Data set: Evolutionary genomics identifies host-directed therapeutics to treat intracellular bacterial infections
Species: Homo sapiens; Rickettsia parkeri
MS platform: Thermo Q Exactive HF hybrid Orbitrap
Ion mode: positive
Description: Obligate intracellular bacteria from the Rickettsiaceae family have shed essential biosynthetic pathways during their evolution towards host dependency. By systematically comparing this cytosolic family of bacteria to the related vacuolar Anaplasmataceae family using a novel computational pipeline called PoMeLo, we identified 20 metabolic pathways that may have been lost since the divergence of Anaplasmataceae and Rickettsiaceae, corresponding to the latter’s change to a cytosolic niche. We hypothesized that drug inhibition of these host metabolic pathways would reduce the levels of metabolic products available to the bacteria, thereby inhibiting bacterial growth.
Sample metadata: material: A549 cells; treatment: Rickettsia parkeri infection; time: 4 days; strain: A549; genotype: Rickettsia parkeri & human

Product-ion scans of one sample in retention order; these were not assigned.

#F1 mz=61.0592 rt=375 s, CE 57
over 50%	61.053	61.059
20 to 50%	61.040

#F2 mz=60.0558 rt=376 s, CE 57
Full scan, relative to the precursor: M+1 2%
over 50%	60.056

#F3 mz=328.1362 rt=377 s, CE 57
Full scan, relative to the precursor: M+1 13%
over 50%	60.056
up to 5%	70.065	98.984

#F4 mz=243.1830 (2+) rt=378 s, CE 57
over 50%	102.091	243.183
20 to 50%	84.081	193.139
5 to 20%	57.070	85.065	123.116	134.752	218.993	313.640

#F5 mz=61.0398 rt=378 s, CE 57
over 50%	61.040	61.053	61.059

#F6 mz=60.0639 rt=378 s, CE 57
over 50%	60.056

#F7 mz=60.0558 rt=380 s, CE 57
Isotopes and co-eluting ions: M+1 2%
over 50%	60.056
5 to 20%	60.064

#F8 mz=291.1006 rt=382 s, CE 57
over 50%	159.028
5 to 20%	170.064	291.102
up to 5%	86.006

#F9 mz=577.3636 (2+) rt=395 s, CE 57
over 50%	121.028	264.268	274.091	302.662	520.510
20 to 50%	109.858	132.305	159.236	286.143	918.645

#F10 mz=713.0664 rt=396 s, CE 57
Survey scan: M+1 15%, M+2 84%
over 50%	285.047	287.043
20 to 50%	177.044	179.040	283.050	338.050	340.047
5 to 20%	88.063	262.194	336.053

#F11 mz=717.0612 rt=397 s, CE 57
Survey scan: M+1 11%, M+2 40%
over 50%	285.046	287.044
20 to 50%	181.036	289.041	340.047	342.045
5 to 20%	110.091	179.041	310.855	333.959

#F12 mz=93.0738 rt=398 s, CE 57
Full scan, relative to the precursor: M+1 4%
over 50%	68.613	86.256

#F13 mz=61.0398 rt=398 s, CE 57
over 50%	61.040
5 to 20%	50.796

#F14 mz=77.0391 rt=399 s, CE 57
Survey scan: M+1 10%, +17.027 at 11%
over 50%	51.023
20 to 50%	50.015	77.039
5 to 20%	51.025	51.431	53.039	67.333

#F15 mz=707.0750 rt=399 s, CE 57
over 50%	283.049
20 to 50%	336.051
5 to 20%	177.044	464.090

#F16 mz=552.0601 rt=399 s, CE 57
over 50%	60.115	104.906	110.321	131.533	205.213	207.363	532.296

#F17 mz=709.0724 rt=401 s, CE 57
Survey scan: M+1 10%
over 50%	283.050	285.048
20 to 50%	177.044	336.054	338.050
5 to 20%	71.037	88.064	115.850	161.816	179.041

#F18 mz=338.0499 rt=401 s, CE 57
over 50%	78.120	217.467	302.657
20 to 50%	60.693	66.586	81.863	83.288	186.252	267.467	324.287

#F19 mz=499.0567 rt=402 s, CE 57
over 50%	70.065	85.018	96.921	102.887	200.793	221.241	236.174	296.289

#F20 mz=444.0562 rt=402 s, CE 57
over 50%	57.871	62.642	80.821	81.155	91.677	96.288	118.435	162.893	163.108	193.375

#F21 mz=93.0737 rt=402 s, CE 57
over 50%	52.060	55.073	64.903	72.014	76.950

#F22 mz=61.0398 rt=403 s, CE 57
over 50%	61.040

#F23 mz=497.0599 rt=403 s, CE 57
over 50%	51.694	55.474	74.477	126.703	178.441	228.008

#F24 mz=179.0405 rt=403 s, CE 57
over 50%	53.645	61.428	65.332	65.764	72.070	84.464	85.541	124.399

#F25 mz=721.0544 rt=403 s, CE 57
over 50%	67.459	289.042
20 to 50%	75.591

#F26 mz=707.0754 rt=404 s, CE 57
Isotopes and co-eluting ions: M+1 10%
over 50%	283.049	336.053
5 to 20%	56.087	117.896	177.045	222.277	481.096

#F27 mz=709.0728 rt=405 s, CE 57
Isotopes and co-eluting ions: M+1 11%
over 50%	283.049	285.047
20 to 50%	177.044	336.053	338.049
5 to 20%	71.037	88.064	90.062	216.807	216.831

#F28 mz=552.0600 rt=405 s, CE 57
over 50%	53.433	97.906	123.630	141.933	154.696	221.499	288.675

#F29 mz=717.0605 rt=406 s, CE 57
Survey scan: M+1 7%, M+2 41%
over 50%	285.047	287.044	340.047
20 to 50%	179.041	289.042	342.045
5 to 20%	71.037	181.037	338.048	344.041

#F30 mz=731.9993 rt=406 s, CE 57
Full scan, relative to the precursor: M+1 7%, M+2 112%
over 50%	91.967	358.980
20 to 50%	108.993	303.980	305.976	307.975	356.983	360.976
5 to 20%	110.991	199.971

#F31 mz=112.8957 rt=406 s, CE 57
over 50%	112.896
5 to 20%	56.381	92.574	102.542

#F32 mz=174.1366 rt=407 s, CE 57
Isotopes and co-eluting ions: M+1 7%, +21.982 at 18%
over 50%	128.131
5 to 20%	108.086	109.092	127.125	174.135
up to 5%	110.098

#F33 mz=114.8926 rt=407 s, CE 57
over 50%	114.893
20 to 50%	54.166	55.992	55.996	59.153	71.426	81.775	88.210

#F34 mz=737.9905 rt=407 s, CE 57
over 50%	91.966	93.963	305.976	307.974	360.976	362.973
20 to 50%	108.993	110.990	309.970	358.980

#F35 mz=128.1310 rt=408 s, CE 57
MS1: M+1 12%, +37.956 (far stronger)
over 50%	128.131
5 to 20%	108.086	109.092
up to 5%	57.064	71.939	96.085	99.074	109.070

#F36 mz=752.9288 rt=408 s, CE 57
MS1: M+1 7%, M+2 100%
over 50%	112.896
20 to 50%	114.893	379.908
5 to 20%	129.922	160.938	324.907	326.905	348.358	377.909	381.906

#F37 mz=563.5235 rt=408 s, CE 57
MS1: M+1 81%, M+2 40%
over 50%	50.636	64.215	70.348	75.402	75.801	76.533	77.161	306.803	438.590

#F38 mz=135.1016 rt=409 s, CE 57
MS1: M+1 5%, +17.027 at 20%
over 50%	98.666

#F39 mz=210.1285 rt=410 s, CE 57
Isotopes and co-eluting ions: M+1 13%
over 50%	150.085	192.096
20 to 50%	122.090	151.092	191.089	193.102
5 to 20%	121.084	123.097	148.106	149.079

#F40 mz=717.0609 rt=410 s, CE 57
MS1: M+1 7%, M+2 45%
over 50%	285.047	287.044	340.048
20 to 50%	179.039	289.041	342.044
5 to 20%	104.082	192.922	283.048	338.049

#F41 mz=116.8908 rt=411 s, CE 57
over 50%	116.891
20 to 50%	52.728	60.094	82.146

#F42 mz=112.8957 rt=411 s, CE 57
over 50%	112.896
up to 5%	51.444	66.531	75.020	81.664

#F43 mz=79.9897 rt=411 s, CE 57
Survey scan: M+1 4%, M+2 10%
over 50%	58.800	73.281

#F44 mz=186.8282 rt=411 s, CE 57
over 50%	112.896
5 to 20%	78.035	79.073	83.992	84.019

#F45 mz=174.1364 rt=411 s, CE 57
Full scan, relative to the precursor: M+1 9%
over 50%	128.131
5 to 20%	108.086	109.092	127.125	174.137

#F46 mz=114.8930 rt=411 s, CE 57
over 50%	114.893
5 to 20%	62.939
up to 5%	91.910

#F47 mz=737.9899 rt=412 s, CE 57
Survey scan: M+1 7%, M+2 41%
over 50%	91.966	108.993	307.973	360.977	362.974
20 to 50%	93.964	110.990	305.977	309.971	358.980

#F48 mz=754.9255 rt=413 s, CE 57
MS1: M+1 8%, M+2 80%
over 50%	112.896
20 to 50%	114.893	326.906	379.908	381.906
5 to 20%	129.922	131.920	220.898	324.910	328.903

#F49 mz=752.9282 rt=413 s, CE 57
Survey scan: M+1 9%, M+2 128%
over 50%	112.896
20 to 50%	114.893	326.907	379.909
5 to 20%	129.922	131.919	218.902	324.908	377.911	381.903

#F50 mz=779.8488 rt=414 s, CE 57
over 50%	112.896	114.893	188.825
20 to 50%	186.829	190.823	241.829	347.834	402.834	404.832	427.892

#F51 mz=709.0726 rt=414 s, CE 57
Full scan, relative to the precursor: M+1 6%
over 50%	283.049	285.048	336.055
20 to 50%	177.044	338.050
5 to 20%	71.037	104.917	159.892	180.874	222.227

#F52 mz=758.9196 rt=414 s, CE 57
over 50%	112.896	114.893
20 to 50%	328.903	381.902	383.906
5 to 20%	129.922	131.920	326.907	330.900	385.899

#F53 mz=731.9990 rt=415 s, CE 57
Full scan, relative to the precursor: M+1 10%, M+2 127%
over 50%	91.966	108.993	305.976	358.979
20 to 50%	93.964	303.980	356.982	360.977
5 to 20%	197.974	307.975

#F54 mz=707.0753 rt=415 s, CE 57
over 50%	283.049
20 to 50%	177.044	336.053
5 to 20%	463.569

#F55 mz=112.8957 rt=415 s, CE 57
over 50%	112.896
5 to 20%	52.904	103.788

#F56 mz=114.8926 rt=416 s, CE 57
over 50%	114.893
20 to 50%	53.644	68.605	105.303

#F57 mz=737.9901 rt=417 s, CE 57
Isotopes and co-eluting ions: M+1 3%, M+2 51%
over 50%	91.967	110.990	307.972	360.978	362.973
20 to 50%	93.964	108.993	203.981	309.972	358.978

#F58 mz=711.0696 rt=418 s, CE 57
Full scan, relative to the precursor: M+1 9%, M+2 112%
over 50%	283.051	285.047
20 to 50%	84.973	223.970	287.044	336.053	338.049	340.047

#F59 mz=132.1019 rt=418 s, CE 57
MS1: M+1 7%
over 50%	86.096

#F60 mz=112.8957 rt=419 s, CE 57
over 50%	112.896
5 to 20%	52.955	70.066	84.081
